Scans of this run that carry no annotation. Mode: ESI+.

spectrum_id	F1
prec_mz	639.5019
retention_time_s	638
     Ion m/z        Abund
-------------------------
    225.0713          100
    226.0726           34
    179.0643           19
    243.0832           18
    211.0540           12
    151.0707           12
    197.0820           10
    264.1162            8
    181.0684            8
    548.4672            8
    200.1306            8
    341.3057            8
    424.3025            8
    623.4573            7
END

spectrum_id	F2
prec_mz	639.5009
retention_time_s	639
     Ion m/z        Abund
-------------------------
    225.0707          100
    226.0764           18
    179.0644           18
    207.0594           15
    197.0722           10
    264.1209           10
    243.0788            8
    393.2073            7
    410.7294            6
    151.1141            6
    133.0599            6
    636.2603            6
    630.9119            5
    125.0870            5
END

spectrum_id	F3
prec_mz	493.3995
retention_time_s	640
     Ion m/z        Abund
-------------------------
    381.2609          100
    382.2595           46
    167.0647           31
    135.1091           30
    478.5032           30
    185.0743           29
    475.3965           29
    307.1555           28
    491.4455           28
    152.9935           28
    187.0418           27
    491.3109           26
    383.2701           25
    352.1570           24
END

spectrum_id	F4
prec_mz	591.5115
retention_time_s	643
     Ion m/z        Abund
-------------------------
    264.2673          100
    313.2762           71
    285.2050           62
    349.3392           58
    530.4708           57
    145.0953           51
    159.0449           49
    559.5486           49
    167.1344           48
    546.5557           48
    236.2280           47
    558.5513           47
    298.2018           46
    285.0035           44
END

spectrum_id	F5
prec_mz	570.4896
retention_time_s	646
     Ion m/z        Abund
-------------------------
    181.0436          100
    109.0559           39
    199.0551           39
    182.0495           24
    110.0599           21
    568.5610           19
     75.9226           17
    567.4875           15
    153.0474           13
    135.0468           13
    311.2890           13
    123.1113           12
    137.0542           12
    167.1086           12
END

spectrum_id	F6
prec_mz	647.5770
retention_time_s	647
     Ion m/z        Abund
-------------------------
    264.2642          100
    262.2486           44
    645.5351           44
    644.4560           40
    644.5456           38
    204.1337           34
    644.5930           32
    645.4804           30
    213.0726           21
    111.0724           21
    135.1114           21
    163.1075           20
    329.2015           20
    643.4724           20
END

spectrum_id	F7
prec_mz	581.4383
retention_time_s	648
     Ion m/z        Abund
-------------------------
    313.1771          100
    341.2073           81
    314.1791           19
    342.2108           15
    263.1954            8
    291.2243            6
    120.9882            5
    343.2072            4
    315.1773            3
    345.1495            3
    312.1643            3
    340.2001            3
    316.1729            2
END

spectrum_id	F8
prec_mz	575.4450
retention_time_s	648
     Ion m/z        Abund
-------------------------
    463.3000          100
    464.3022           43
    351.1699           19
    573.4746           19
    313.1841           17
    235.2332           17
    152.1478           15
    573.3898           15
    199.0496           15
    546.1259           15
    296.0744           14
    357.2071           14
    545.2289           14
    489.1846           14
END

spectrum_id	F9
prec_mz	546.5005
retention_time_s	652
     Ion m/z        Abund
-------------------------
    543.3823          100
    123.1563           64
    103.0671           61
    199.0963           61
    159.1349           58
    125.0892           57
    326.2874           57
    149.1079           56
    544.4634           55
    465.3125           51
    498.3453           51
    167.9349           48
    544.3975           48
    355.2849           47
END

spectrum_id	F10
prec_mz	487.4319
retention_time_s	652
     Ion m/z        Abund
-------------------------
    301.2165          100
    133.0838           71
    154.9214           67
    224.8535           66
    262.8527           64
    180.9695           63
    184.8929           63
    361.7947           63
    113.1241           60
    301.8263           58
    381.8029           54
    408.7962           54
    264.2578           53
    316.7863           53
END

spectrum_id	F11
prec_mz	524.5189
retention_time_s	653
     Ion m/z        Abund
-------------------------
    250.2490          100
    268.2617           59
    522.6005           58
    264.2644           41
    282.2757           31
    521.4907           25
    483.4122           22
    237.2429           19
    250.1188           19
    269.2711           19
    133.0909           17
    157.9251           17
    506.1577           17
    224.0848           16
END

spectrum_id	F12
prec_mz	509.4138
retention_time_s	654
     Ion m/z        Abund
-------------------------
    313.1770          100
    263.1919           61
    453.8103           55
    181.0901           53
    291.2243           53
    413.8079           52
    238.2552           46
     98.0653           46
    507.8104           44
    144.0760           43
    336.8149           43
    209.1700           43
    318.2659           40
    340.2009           40
END

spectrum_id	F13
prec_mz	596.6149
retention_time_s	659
     Ion m/z        Abund
-------------------------
    312.3242          100
    311.2909           63
    264.2636           41
    313.3251           37
    264.1804           35
    417.1494           35
    252.2656           34
    283.2708           34
    149.0376           33
    355.0710           31
    356.0656           30
    443.0292           30
    222.1499           29
    240.0920           29
END

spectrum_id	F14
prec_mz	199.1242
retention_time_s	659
     Ion m/z        Abund
-------------------------
    184.0974          100
    185.1095           95
    169.0717           66
    170.0903           61
    171.0861           61
    168.0710           55
    186.1089           53
    116.0483           40
    195.1003           39
    159.1045           36
    181.0740           36
    183.0895           35
    133.9667           34
    130.0713           33
END

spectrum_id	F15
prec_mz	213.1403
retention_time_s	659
     Ion m/z        Abund
-------------------------
    169.0659          100
    185.1137           88
    170.0760           83
    182.0889           75
    198.1114           63
    155.0528           54
    196.0967           53
    199.1171           53
    113.0078           52
    157.0860           52
    184.1047           48
    195.0900           48
    115.0517           47
    156.0752           47
END

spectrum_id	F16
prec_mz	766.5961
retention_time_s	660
     Ion m/z        Abund
-------------------------
    184.0668          100
    707.4985           19
    146.9730           11
    764.5500           11
    629.5418           11
    185.0724            9
    437.2187            9
    577.5074            7
    108.0879            7
    559.5573            7
    708.4961            7
    149.0449            7
    263.1629            6
    359.1057            6
END

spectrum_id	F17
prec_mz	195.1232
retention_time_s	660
     Ion m/z        Abund
-------------------------
    150.1213          100
    182.0839           93
    129.0681           56
    122.0935           52
    165.1160           51
    125.0293           50
    181.0828           50
    178.0601           48
    179.0477           48
    180.0715           47
    120.0711           43
    155.0430           42
    137.1053           39
    166.0736           37
END

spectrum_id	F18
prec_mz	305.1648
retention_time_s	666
     Ion m/z        Abund
-------------------------
    113.0524          100
    140.8484           30
    114.0570           29
    236.8594           27
    303.1843           26
    149.0494           25
    164.1353           25
    212.2308           23
    287.1730           23
    209.9789           23
    241.9479           23
    261.1489           23
    180.9987           22
    220.8673           21
END

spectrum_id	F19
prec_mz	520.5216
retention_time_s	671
     Ion m/z        Abund
-------------------------
    264.2646          100
    282.2802           35
    265.2662           20
    133.0818           18
    240.2404           18
    517.3876           18
     81.0229           16
    447.2157           16
    149.0573           15
    252.0354           14
    299.9186           14
    371.1572           14
    283.2830           14
    232.2198           13
END

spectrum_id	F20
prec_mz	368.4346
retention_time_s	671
     Ion m/z        Abund
-------------------------
    324.3208          100
    282.2827           57
    261.2656           50
    181.0797           48
    222.1385           47
    294.1717           47
    295.1826           47
    140.8961           45
    132.9831           43
    100.1044           42
    283.0386           40
    121.0569           39
    239.1500           39
    136.1009           36
END

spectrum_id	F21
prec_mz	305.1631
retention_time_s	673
     Ion m/z        Abund
-------------------------
    113.0515          100
    207.1032           37
    275.1542           35
    130.1462           29
    289.1661           28
    259.1021           26
    288.1723           25
    109.0913           24
    134.9842           24
    289.1221           23
    290.1786           22
    262.1341           21
    186.9792           21
    238.1476           20
END

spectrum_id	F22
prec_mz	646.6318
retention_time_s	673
     Ion m/z        Abund
-------------------------
    264.2637          100
    282.2777           58
    262.2506           57
    644.5773           45
    560.4910           33
    265.2667           32
    263.3079           31
    250.2723           29
    280.2600           27
    441.2929           27
    252.2623           26
    191.1786           25
    223.1325           25
    643.5428           25
END

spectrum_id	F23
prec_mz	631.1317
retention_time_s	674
     Ion m/z        Abund
-------------------------
    560.5027          100
    614.6272           61
    266.2812           57
    277.2306           47
    561.5010           45
    142.9318           36
    485.3557           36
    629.3236           35
    629.5734           34
    562.5219           34
    433.3172           33
    522.3810           33
    598.9059           33
    355.0652           31
END

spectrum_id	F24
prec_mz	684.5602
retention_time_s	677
     Ion m/z        Abund
-------------------------
    241.0647          100
    239.0505           86
    295.1128           45
    257.0616           42
    313.1276           36
    608.3892           26
    661.7335           24
    509.4033           23
    156.1822           23
    197.0776           23
    169.0490           22
    205.1353           22
    208.1268           21
    221.0429           21
END

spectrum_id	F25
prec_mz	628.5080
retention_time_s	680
     Ion m/z        Abund
-------------------------
    560.4931          100
    561.4995           44
    361.1880           18
    540.8416           17
    217.1891           15
    165.0845           15
    166.0804           15
    625.5038           15
    626.6837           15
    223.0573           14
    213.1094           14
    100.9766           13
    430.0746           13
    389.2862           13
END

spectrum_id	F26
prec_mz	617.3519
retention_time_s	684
     Ion m/z        Abund
-------------------------
    312.1668          100
    241.0849           23
    358.0610           22
    615.1385           20
    357.0668           19
    359.0627           16
    314.1717           12
    288.9981           12
    167.0462           11
    283.0442           11
    285.0056           11
    242.0871           11
    420.9810           11
    313.1724           10
END

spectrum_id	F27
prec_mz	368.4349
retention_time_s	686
     Ion m/z        Abund
-------------------------
    324.3246          100
    145.0567           80
    163.1684           79
    147.1127           77
    267.1654           77
    308.1534           76
    102.8712           74
    366.1902           73
    337.7317           71
    249.7437           70
    185.0931           64
    162.1280           63
    184.8820           63
    323.8482           61
END

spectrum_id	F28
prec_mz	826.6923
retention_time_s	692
     Ion m/z        Abund
-------------------------
    184.0678          100
    355.0674           47
    193.1232           33
    164.0001           28
    185.0669           24
    362.2647           24
    822.5884           22
    822.6323           21
    319.3105           18
    824.6280           18
    175.1452           17
    375.2272           17
    241.1354           17
    744.5626           17
END

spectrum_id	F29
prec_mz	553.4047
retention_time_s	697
     Ion m/z        Abund
-------------------------
    313.1768          100
    314.1807           45
    550.6241           36
    268.2945           22
    312.1644           19
    551.3376           19
    263.1926           16
    283.1744           15
    551.6251           15
    270.2743           15
    117.0822           14
    506.2405           14
    286.3336           14
    264.1924           13
END

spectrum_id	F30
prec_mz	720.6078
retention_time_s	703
     Ion m/z        Abund
-------------------------
    184.0679          100
    663.4493           18
    607.3820           15
    164.0002           13
    681.4835           11
    185.0731           11
    718.5393           10
    664.4315            9
    551.3192            9
    124.9936            8
    337.2098            8
    123.1122            8
    335.2538            8
     90.0418            7
END

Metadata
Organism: Homo sapiens
Mass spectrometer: maXis
Method: maXis qTOF, positive mode
Material: sputum
Clinical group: cystic fibrosis
Extract: ethyl acetate then methanol
Data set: 4y longitudinal
